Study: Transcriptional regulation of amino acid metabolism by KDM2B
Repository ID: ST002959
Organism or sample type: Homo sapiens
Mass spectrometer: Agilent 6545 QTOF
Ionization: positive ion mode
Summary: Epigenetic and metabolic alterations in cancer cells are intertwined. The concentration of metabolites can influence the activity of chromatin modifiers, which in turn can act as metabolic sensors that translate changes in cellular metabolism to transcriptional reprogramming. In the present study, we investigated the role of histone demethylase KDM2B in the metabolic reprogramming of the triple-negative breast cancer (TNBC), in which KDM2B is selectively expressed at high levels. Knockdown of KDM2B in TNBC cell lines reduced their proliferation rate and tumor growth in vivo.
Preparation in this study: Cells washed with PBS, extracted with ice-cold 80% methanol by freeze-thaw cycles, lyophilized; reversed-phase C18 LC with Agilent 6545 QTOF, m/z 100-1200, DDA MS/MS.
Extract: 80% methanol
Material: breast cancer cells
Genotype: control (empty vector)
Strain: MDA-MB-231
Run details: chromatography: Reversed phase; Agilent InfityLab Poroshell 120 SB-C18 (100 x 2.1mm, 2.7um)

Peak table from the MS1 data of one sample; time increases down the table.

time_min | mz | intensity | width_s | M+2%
6.69 | 332.6973 | 1.6e5 | 4 | -
6.72 | 480.2195 | 1.9e5 | 4 | -
6.73 | 190.1070 | 1.4e6 | 4 | -
6.73 | 287.0800 | 1.0e6 | 20 | -
6.73 | 149.1170 | 4.1e5 | 5 | -
6.73 | 332.1384 | 3.8e5 | 5 | -
6.73 | 276.1433 | 3.6e5 | 59 | -
6.73 | 144.1018 | 3.5e5 | 4 | -
6.73 | 395.7261 | 2.2e5 | 7 | -
6.73 | 441.2333 | 1.8e5 | 4 | -
6.73 | 398.2016 | 1.6e5 | 4 | -
6.74 | 415.2283 | 2.5e5 | 4 | -
6.76 | 682.3294 | 8.7e5 | 4 | -
6.77 | 290.1593 | 1.6e6 | 29 | -
6.77 | 169.0857 | 5.1e5 | 161 | -
6.77 | 109.0649 | 2.4e5 | 76 | -
6.80 | 489.2709 | 2.7e5 | 5 | -
6.80 | 529.2954 | 2.2e5 | 4 | -
6.80 | 326.5155 | 2.2e5 | 4 | -
6.82 | 220.1172 | 1.3e6 | 9 | -
6.82 | 136.0614 | 3.1e5 | 47 | -
6.82 | 153.0906 | 2.7e5 | 145 | -
6.82 | 311.1264 | 2.7e5 | 4 | -
6.83 | 111.0804 | 4.4e5 | 54 | -
6.83 | 194.1170 | 4.3e5 | 11 | -
6.83 | 188.1279 | 2.5e5 | 50 | -
6.83 | 216.1587 | 2.2e5 | 21 | -
6.83 | 689.3394 | 2.1e5 | 4 | -
6.83 | 459.8955 | 1.8e5 | 4 | -
6.86 | 292.1749 | 2.6e5 | 23 | -
6.87 | 358.2070 | 3.3e5 | 8 | 40
6.89 | 271.1757 | 3.6e5 | 4 | -
6.89 | 533.4453 | 2.6e5 | 6 | -
6.89 | 86.0969 | 2.1e5 | 4 | -
6.91 | 219.1124 | 1.4e6 | 4 | -
6.91 | 327.2007 | 8.4e5 | 7 | -
6.91 | 640.1326 | 4.9e5 | 5 | -
6.91 | 799.6621 | 4.9e5 | 6 | -
6.91 | 332.2057 | 4.2e5 | 12 | -
6.91 | 372.2582 | 3.6e5 | 8 | -
6.91 | 383.5565 | 3.4e5 | 5 | -
6.91 | 202.0856 | 3.2e5 | 4 | -
6.91 | 533.6120 | 3.2e5 | 6 | -
6.91 | 640.3324 | 3.1e5 | 6 | -
6.91 | 799.4112 | 2.8e5 | 6 | -
6.92 | 639.9329 | 6.2e5 | 6 | -
6.92 | 799.9144 | 5.6e5 | 6 | -
6.92 | 639.7322 | 2.9e5 | 6 | -
6.92 | 320.2058 | 2.6e5 | 35 | -
6.94 | 457.1112 | 9.3e5 | 4 | 3
6.95 | 262.1641 | 6.7e5 | 52 | -
6.97 | 243.1331 | 5.2e5 | 5 | -
6.97 | 217.1067 | 2.7e5 | 31 | -
6.97 | 347.6975 | 1.8e5 | 4 | -
6.97 | 280.1747 | 1.6e5 | 6 | -
6.98 | 194.1747 | 8.0e5 | 4 | -
6.98 | 276.1801 | 4.0e5 | 20 | -
6.98 | 474.2546 | 1.6e5 | 4 | -
6.99 | 166.1434 | 5.3e5 | 4 | -
7.00 | 381.2048 | 3.6e5 | 5 | -
7.00 | 131.1064 | 2.8e5 | 5 | -
7.01 | 450.7594 | 5.7e5 | 4 | -
7.03 | 95.0858 | 6.2e5 | 11 | -
7.03 | 353.6807 | 5.7e5 | 4 | -
7.03 | 423.2532 | 3.5e5 | 5 | -
7.03 | 531.9905 | 2.2e5 | 4 | -
7.03 | 178.0858 | 1.9e5 | 36 | -
7.03 | 229.1065 | 1.8e5 | 44 | -
7.04 | 472.2756 | 2.2e5 | 4 | -
7.05 | 531.3077 | 1.6e5 | 4 | -
7.06 | 232.1536 | 2.9e5 | 81 | -
7.07 | 507.2115 | 3.2e5 | 4 | -
7.07 | 387.2594 | 2.6e5 | 4 | -
7.07 | 421.1737 | 1.6e5 | 4 | -
7.08 | 302.2063 | 1.1e6 | 4 | -
7.10 | 643.6919 | 2.5e5 | 4 | -
7.10 | 483.0213 | 2.3e5 | 5 | -
7.11 | 301.1862 | 1.3e6 | 4 | -
7.11 | 364.1892 | 6.0e5 | 4 | -
7.11 | 192.1014 | 5.3e5 | 27 | -
7.11 | 292.1382 | 2.3e5 | 4 | -
7.11 | 483.2730 | 2.2e5 | 6 | -
7.11 | 307.1313 | 1.8e5 | 5 | -
7.11 | 601.3652 | 1.8e5 | 4 | -
7.12 | 380.1836 | 1.7e5 | 4 | -
7.13 | 766.8528 | 8.4e5 | 5 | -
7.16 | 149.1170 | 9.8e5 | 5 | -
7.16 | 180.0805 | 2.8e5 | 22 | -
7.16 | 345.1108 | 2.3e5 | 4 | -
7.16 | 549.2691 | 1.8e5 | 5 | -
7.17 | 297.1257 | 2.4e5 | 4 | -
7.18 | 457.2642 | 6.9e5 | 5 | -
7.18 | 668.3438 | 4.4e5 | 5 | -
7.18 | 668.0924 | 3.4e5 | 5 | -
7.18 | 721.3554 | 2.5e5 | 4 | -
7.18 | 152.0702 | 1.7e5 | 446 | -
7.18 | 534.8763 | 1.6e5 | 4 | -
7.19 | 570.5542 | 1.8e5 | 5 | -
7.19 | 570.8036 | 1.7e5 | 5 | -
7.20 | 350.0832 | 3.0e5 | 6 | 8
7.22 | 257.1140 | 5.0e5 | 4 | -
7.22 | 366.1655 | 2.2e5 | 4 | -
7.23 | 306.1904 | 6.1e5 | 44 | -
7.23 | 559.3096 | 2.1e5 | 5 | -
7.23 | 601.3651 | 2.0e5 | 4 | -
7.23 | 559.0594 | 1.9e5 | 5 | -
7.24 | 278.1594 | 3.6e5 | 52 | -
7.24 | 109.1013 | 3.3e5 | 6 | -
7.24 | 145.1219 | 2.8e5 | 4 | -
7.24 | 240.0858 | 2.7e5 | 24 | -
7.24 | 459.2550 | 2.5e5 | 4 | 19
7.24 | 194.0073 | 2.0e5 | 163 | -
7.24 | 650.6483 | 2.0e5 | 4 | -
7.25 | 254.1015 | 5.8e5 | 5 | -
7.25 | 400.2441 | 1.7e5 | 4 | -
7.26 | 136.0753 | 4.3e5 | 3 | -
7.26 | 587.2335 | 4.1e5 | 4 | -
7.26 | 467.9077 | 2.9e5 | 7 | -
7.28 | 561.4892 | 3.0e5 | 7 | -
7.28 | 292.1749 | 2.4e5 | 20 | -
7.28 | 183.1012 | 2.3e5 | 211 | -
7.28 | 143.1065 | 2.1e5 | 9 | -
7.28 | 701.3586 | 1.9e5 | 8 | -
7.28 | 561.6885 | 1.7e5 | 8 | -
7.29 | 561.2878 | 3.7e5 | 7 | -
7.29 | 561.0872 | 2.6e5 | 7 | -
7.29 | 138.0911 | 2.3e5 | 32 | -
7.29 | 467.7398 | 1.8e5 | 7 | -
7.29 | 509.0236 | 1.7e5 | 4 | -
7.29 | 258.1328 | 1.6e5 | 34 | -
7.30 | 243.1330 | 9.6e5 | 4 | -
7.30 | 114.0914 | 3.0e5 | 11 | -
7.30 | 341.1159 | 2.8e5 | 4 | -
7.30 | 455.7356 | 2.0e5 | 4 | -
7.32 | 314.7097 | 4.5e5 | 4 | -
7.32 | 538.3164 | 2.5e5 | 5 | -
7.34 | 279.1699 | 4.2e5 | 4 | -
7.34 | 201.1466 | 1.7e5 | 3 | -
7.35 | 568.3442 | 2.0e5 | 5 | -
7.35 | 344.7146 | 1.6e5 | 4 | -
7.37 | 316.1747 | 2.5e5 | 48 | -
7.40 | 462.9295 | 2.2e5 | 4 | -
7.41 | 478.2716 | 3.8e5 | 4 | -
7.41 | 319.1831 | 2.6e5 | 4 | -
7.42 | 294.1903 | 6.2e5 | 76 | -
7.42 | 416.2854 | 5.5e5 | 5 | -
7.42 | 402.2320 | 4.3e5 | 4 | -
7.42 | 514.7855 | 2.6e5 | 5 | -
7.42 | 579.7920 | 2.2e5 | 4 | -
7.43 | 371.2266 | 1.1e6 | 5 | -
7.43 | 685.7102 | 5.6e5 | 5 | -
7.43 | 432.2603 | 3.4e5 | 4 | -
7.43 | 514.5340 | 2.0e5 | 5 | -
7.46 | 348.2006 | 6.0e5 | 19 | -
7.46 | 513.0141 | 2.7e5 | 4 | -
7.46 | 512.7622 | 1.9e5 | 4 | -
7.47 | 193.1431 | 1.8e5 | 4 | -
7.47 | 583.7501 | 1.8e5 | 4 | -
7.49 | 376.2320 | 6.9e5 | 14 | -
7.49 | 719.8860 | 3.7e5 | 4 | -
7.50 | 377.1448 | 2.1e5 | 3 | -
7.50 | 360.2123 | 2.1e5 | 3 | -
7.53 | 924.6800 | 6.2e5 | 4 | -
7.53 | 770.7329 | 5.5e5 | 4 | -
7.53 | 924.8797 | 5.1e5 | 5 | -
7.53 | 660.7710 | 4.6e5 | 4 | -
7.53 | 770.5657 | 4.4e5 | 5 | -
7.53 | 925.0800 | 4.2e5 | 4 | -
7.53 | 924.4777 | 4.1e5 | 4 | -
7.53 | 660.6300 | 3.2e5 | 5 | -
7.53 | 771.0678 | 2.9e5 | 5 | -
7.53 | 924.2774 | 2.5e5 | 4 | -
7.53 | 578.4263 | 2.5e5 | 4 | -
7.53 | 661.0572 | 2.4e5 | 5 | -
7.53 | 578.5529 | 2.0e5 | 4 | -
7.53 | 819.0851 | 1.9e5 | 4 | -
7.53 | 578.1772 | 1.9e5 | 4 | -
7.53 | 982.7001 | 1.8e5 | 5 | -
7.53 | 661.2022 | 1.8e5 | 4 | -
7.53 | 982.4991 | 1.8e5 | 6 | -
7.53 | 983.1018 | 1.7e5 | 5 | -
7.54 | 594.5583 | 1.6e6 | 5 | -
7.54 | 791.7415 | 1.5e6 | 4 | -
7.54 | 949.8863 | 1.4e6 | 4 | -
7.54 | 1187.6120 | 1.4e6 | 4 | -
7.54 | 678.7793 | 1.0e6 | 4 | -
7.54 | 594.0568 | 7.0e5 | 4 | -
7.54 | 679.6398 | 5.3e5 | 5 | -
7.54 | 594.8093 | 5.1e5 | 5 | -
7.54 | 660.9159 | 4.6e5 | 4 | -
7.54 | 272.1484 | 3.8e5 | 36 | -
7.54 | 91.0393 | 3.2e5 | 145 | -
7.54 | 127.0389 | 2.9e5 | 75 | -
7.54 | 86.0605 | 2.8e5 | 49 | -
7.54 | 300.1799 | 2.8e5 | 51 | -
7.54 | 578.3011 | 2.7e5 | 4 | -
7.54 | 292.1382 | 2.6e5 | 35 | -
7.54 | 982.8992 | 2.3e5 | 4 | -
7.54 | 1155.5953 | 2.2e5 | 4 | -
7.54 | 246.1331 | 1.9e5 | 31 | -
